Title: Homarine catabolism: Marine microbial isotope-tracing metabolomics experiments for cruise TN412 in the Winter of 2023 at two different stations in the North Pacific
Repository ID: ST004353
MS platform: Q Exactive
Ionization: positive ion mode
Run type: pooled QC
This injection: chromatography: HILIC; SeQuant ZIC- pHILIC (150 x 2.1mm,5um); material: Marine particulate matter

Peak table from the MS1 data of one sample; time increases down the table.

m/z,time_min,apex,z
175.108,10.65,5.3e4,-
178.123,10.67,1.0e5,-
158.118,10.67,3.5e4,-
149.027,10.69,4.0e4,-
165.058,10.70,8.3e4,-
213.094,10.70,5.7e4,-
502.016,10.70,3.4e4,-
306.048,10.70,3.1e4,-
715.545,10.72,3.9e4,-
159.936,10.73,3.5e4,-
112.087,10.75,3.3e5,-
94.046,10.75,2.7e5,-
97.077,10.75,2.2e5,-
140.082,10.75,2.0e5,-
87.092,10.75,1.7e5,-
91.055,10.75,1.3e5,-
117.066,10.75,1.2e5,-
89.071,10.75,8.0e4,-
116.017,10.75,7.2e4,-
115.087,10.75,6.5e4,-
157.097,10.75,4.0e4,-
103.051,10.75,3.6e4,-
109.076,10.75,3.4e4,-
300.165,10.76,5.9e4,-
93.022,10.76,4.9e4,-
398.006,10.76,3.4e4,-
99.044,10.76,3.3e4,-
277.089,10.78,2.9e5,1
256.111,10.78,9.8e4,1
343.006,10.78,8.5e4,-
91.040,10.78,7.2e4,-
111.805,10.78,3.0e4,-
94.046,10.79,2.9e5,-
93.055,10.79,2.2e5,-
75.045,10.79,5.2e4,-
195.076,10.81,2.1e5,1
85.029,10.81,1.9e5,-
203.097,10.81,1.7e5,-
176.092,10.81,1.2e5,-
202.094,10.81,5.1e4,-
97.089,10.81,4.5e4,-
554.538,10.81,4.4e4,-
131.070,10.81,3.2e4,-
163.060,10.82,2.2e5,-
145.050,10.82,1.1e5,-
127.039,10.82,7.8e4,-
189.123,10.82,6.0e4,-
97.029,10.84,2.5e5,-
714.028,10.84,1.2e5,-
113.109,10.84,1.1e5,-
193.089,10.84,1.1e5,-
210.076,10.84,5.7e4,-
396.009,10.84,3.7e4,-
720.019,10.86,2.0e5,1
345.003,10.86,7.2e4,-
718.022,10.87,2.5e5,-
716.025,10.87,2.2e5,-
183.086,10.87,8.0e4,-
138.022,10.87,7.8e4,-
341.009,10.87,4.8e4,-
716.541,10.87,4.4e4,-
347.000,10.87,3.2e4,-
101.071,10.89,1.3e5,-
181.999,10.89,5.3e4,-
204.123,10.90,8.3e4,-
290.002,10.90,3.6e4,-
112.087,10.92,1.6e5,-
97.076,10.92,1.1e5,-
155.010,10.93,3.5e4,-
130.086,10.93,3.3e4,-
147.077,10.95,4.5e4,-
153.984,10.95,4.3e4,-
158.118,10.98,6.4e4,-
169.028,10.98,5.3e4,-
305.004,10.98,4.2e4,-
141.006,11.00,1.9e5,-
269.040,11.00,1.2e5,-
552.560,11.00,8.1e4,-
870.079,11.00,8.0e4,-
452.045,11.00,5.8e4,-
195.069,11.01,3.5e5,1
289.139,11.01,2.6e5,1
173.021,11.01,1.9e5,-
871.078,11.01,1.1e5,-
140.011,11.01,9.3e4,-
713.567,11.01,9.0e4,-
115.123,11.01,6.8e4,-
204.053,11.01,5.5e4,-
114.128,11.01,5.0e4,-
555.536,11.01,4.5e4,-
528.554,11.01,4.0e4,-
819.073,11.01,3.7e4,-
580.558,11.01,3.6e4,-
269.027,11.01,3.1e4,-
94.547,11.01,3.1e4,-
325.035,11.01,3.1e4,-
722.017,11.03,1.2e5,-
549.065,11.03,8.8e4,-
95.050,11.03,8.5e4,-
422.547,11.03,3.3e4,-
